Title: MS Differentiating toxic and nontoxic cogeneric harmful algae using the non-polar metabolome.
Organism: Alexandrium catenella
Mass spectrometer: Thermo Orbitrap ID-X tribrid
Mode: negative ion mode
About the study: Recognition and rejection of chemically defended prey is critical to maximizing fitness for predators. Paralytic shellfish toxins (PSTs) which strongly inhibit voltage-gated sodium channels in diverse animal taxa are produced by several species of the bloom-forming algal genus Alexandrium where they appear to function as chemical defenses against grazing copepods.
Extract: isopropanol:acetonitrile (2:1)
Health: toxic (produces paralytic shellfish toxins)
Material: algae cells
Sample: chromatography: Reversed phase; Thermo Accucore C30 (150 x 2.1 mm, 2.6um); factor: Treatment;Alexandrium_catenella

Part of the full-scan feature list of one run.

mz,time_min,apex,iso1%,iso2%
241.759,0.88,8.2e4,-,-
223.098,0.88,7.9e4,-,-
385.142,0.88,7.9e4,-,-
383.171,0.88,7.6e4,-,-
221.118,0.88,7.6e4,-,-
255.124,0.88,7.5e4,-,-
399.158,0.88,7.2e4,-,-
431.172,0.89,2.5e5,-,-
311.150,0.89,1.6e5,-,-
493.186,0.89,1.5e5,-,-
381.132,0.89,1.4e5,-,-
164.839,0.89,1.3e5,-,-
421.164,0.89,1.3e5,-,-
173.436,0.89,1.3e5,-,-
229.091,0.89,1.1e5,-,-
439.174,0.89,1.1e5,-,-
509.165,0.89,1.0e5,-,-
360.153,0.89,1.0e5,-,-
351.145,0.89,1.0e5,-,-
521.990,0.89,9.0e4,-,-
487.175,0.89,8.2e4,-,-
263.129,0.89,8.1e4,-,-
471.243,0.89,7.8e4,-,-
1587.015,0.89,7.6e4,-,-
579.221,0.89,7.3e4,-,-
193.090,0.89,7.2e4,-,-
509.154,0.89,7.1e4,-,-
275.129,0.89,7.0e4,-,-
465.190,0.90,4.3e5,24,33
661.338,0.90,2.9e5,42,-
167.834,0.90,2.1e5,-,-
288.937,0.90,1.8e5,-,-
705.328,0.90,1.3e5,-,-
331.122,0.90,1.3e5,-,-
273.125,0.90,1.2e5,-,-
467.997,0.90,1.2e5,-,-
381.155,0.90,1.0e5,-,-
546.009,0.90,1.0e5,-,-
677.333,0.90,1.0e5,-,-
220.054,0.90,9.9e4,-,-
307.155,0.90,9.5e4,-,-
469.994,0.90,9.3e4,-,-
348.110,0.90,9.2e4,-,-
397.187,0.90,8.6e4,-,-
383.153,0.90,8.3e4,-,-
253.109,0.90,8.2e4,-,-
757.344,0.90,8.0e4,-,-
453.190,0.90,7.4e4,-,-
211.098,0.90,7.4e4,-,-
257.820,0.91,3.6e5,-,-
255.823,0.91,3.6e5,-,-
725.354,0.91,2.1e5,52,-
163.897,0.91,1.7e5,-,-
483.149,0.91,1.3e5,-,-
337.166,0.91,1.1e5,-,-
741.349,0.91,1.0e5,-,-
425.182,0.91,9.5e4,-,-
172.832,0.91,9.5e4,-,-
611.311,0.91,9.0e4,-,-
441.177,0.91,8.8e4,-,-
355.139,0.91,7.5e4,-,-
1079.748,0.91,7.4e4,-,-
713.310,0.91,7.0e4,-,-
170.833,0.92,3.0e5,-,-
723.339,0.92,2.1e5,45,-
1067.702,0.92,2.0e5,-,-
246.960,0.92,1.1e5,-,-
293.140,0.92,1.0e5,-,-
415.161,0.92,9.9e4,-,-
697.315,0.92,9.8e4,-,-
475.219,0.92,9.8e4,-,-
548.006,0.92,9.6e4,-,-
739.370,0.92,9.1e4,-,-
301.112,0.92,9.0e4,-,-
386.103,0.92,8.7e4,-,-
237.081,0.92,8.5e4,-,-
217.866,0.92,8.3e4,-,-
307.122,0.92,7.6e4,-,-
699.330,0.92,7.6e4,-,-
709.359,0.92,2.9e5,39,-
172.830,0.92,2.1e5,-,-
168.836,0.92,2.0e5,-,-
425.176,0.92,1.6e5,-,-
708.347,0.92,1.2e5,-,-
174.829,0.92,1.0e5,-,-
455.185,0.92,8.9e4,-,-
323.150,0.92,8.1e4,-,-
745.300,0.92,7.1e4,-,-
219.846,0.93,1.6e5,-,-
424.183,0.93,1.2e5,-,-
412.967,0.93,9.7e4,-,-
174.956,0.94,3.5e5,-,-
399.166,0.94,2.9e5,-,-
273.081,0.94,1.6e5,-,-
292.865,0.94,1.3e5,-,-
467.154,0.94,1.3e5,-,-
221.843,0.94,1.0e5,-,-
287.096,0.94,9.2e4,-,-
301.120,0.94,8.8e4,-,-
739.334,0.94,7.7e4,-,-
351.129,0.95,1.7e5,-,-
510.110,0.95,1.7e5,-,-
327.145,0.95,1.4e5,-,-
501.196,0.95,1.4e5,41,-
587.271,0.95,1.2e5,45,-
221.131,0.95,1.1e5,-,-
717.169,0.95,9.1e4,-,-
368.976,0.95,8.5e4,-,-
287.104,0.95,7.5e4,-,-
265.145,0.95,7.4e4,-,-
290.867,0.95,7.2e4,-,-
269.122,0.96,2.2e5,-,-
464.119,0.96,1.3e5,-,-
801.407,0.96,7.2e4,-,-
975.488,0.97,1.3e5,42,-
571.276,0.97,9.8e4,42,-
249.153,0.98,1.1e5,-,-
659.322,0.98,8.1e4,-,-
269.130,0.98,7.1e4,-,-
657.148,0.99,2.2e5,39,-
373.150,0.99,2.1e5,17,-
235.134,0.99,1.5e5,-,-
285.117,0.99,1.0e5,-,-
1550.033,0.99,9.3e4,111,92
632.365,1.00,1.2e5,33,-
820.519,1.00,1.2e5,109,-
193.087,1.00,9.2e4,-,-
159.975,1.01,2.1e5,-,-
535.232,1.01,9.8e4,-,-
156.981,1.01,8.2e4,-,-
182.987,1.02,1.6e5,-,-
173.926,1.02,1.6e5,-,-
418.974,1.03,4.0e5,-,-
1067.702,1.03,2.6e5,66,30
1273.790,1.03,1.0e5,90,-
333.171,1.03,9.9e4,-,-
415.176,1.03,7.4e4,-,-
1103.680,1.04,8.6e4,63,74
309.171,1.05,1.3e5,-,-
437.201,1.05,7.1e4,-,-
622.359,1.06,2.3e5,35,-
297.125,1.06,1.7e5,24,-
374.245,1.06,1.0e5,-,-
574.038,1.06,1.0e5,-,-
1227.785,1.06,9.4e4,-,-
351.181,1.06,8.5e4,-,-
420.251,1.07,2.1e5,28,-
638.354,1.07,2.1e5,37,-
1243.779,1.07,1.0e5,69,39
359.222,1.07,9.8e4,-,-
236.106,1.07,8.9e4,-,-
488.239,1.08,1.5e5,-,-
387.286,1.08,7.2e4,-,-
295.137,1.09,1.0e5,-,-
194.989,1.09,8.2e4,-,-
291.161,1.09,7.2e4,-,-
257.155,1.09,7.0e4,-,-
987.524,1.10,2.3e5,-,-
294.179,1.11,1.3e5,-,-
176.998,1.11,8.5e4,-,-
707.344,1.12,3.0e5,-,-
407.169,1.12,1.8e5,18,-
297.153,1.12,1.7e5,-,-
699.158,1.12,1.7e5,-,-
422.159,1.12,1.1e5,-,-
283.138,1.12,9.7e4,-,-
212.911,1.12,8.7e4,-,-
423.152,1.13,1.4e5,-,-
755.329,1.13,7.5e4,-,-
512.961,1.14,4.4e5,11,-
309.153,1.14,2.2e5,22,-
239.129,1.14,1.6e5,19,-
468.971,1.14,1.4e5,-,-
548.018,1.14,9.5e4,32,-
267.114,1.15,1.1e5,-,-
709.302,1.16,1.2e5,41,-
576.035,1.17,9.2e4,-,-
194.082,1.17,9.0e4,-,-
416.162,1.17,7.1e4,-,-
476.835,1.18,2.1e5,-,-
592.825,1.18,1.6e5,-,-
545.163,1.18,1.2e5,-,-
607.692,1.18,1.0e5,-,-
546.021,1.18,8.8e4,-,-
421.155,1.19,4.4e5,-,-
1097.713,1.19,2.3e5,63,33
263.166,1.19,1.6e5,-,-
605.694,1.19,1.5e5,-,-
603.696,1.19,1.2e5,-,-
441.192,1.19,8.8e4,-,-
596.820,1.19,7.7e4,-,-
641.671,1.20,2.0e5,-,-
482.829,1.20,1.8e5,-,-
242.083,1.20,1.5e5,-,-
639.673,1.20,1.5e5,-,-
1051.707,1.20,1.4e5,65,-
643.668,1.20,1.3e5,-,-
448.175,1.20,8.3e4,-,-
594.823,1.21,1.6e5,-,-
720.342,1.21,1.4e5,-,-
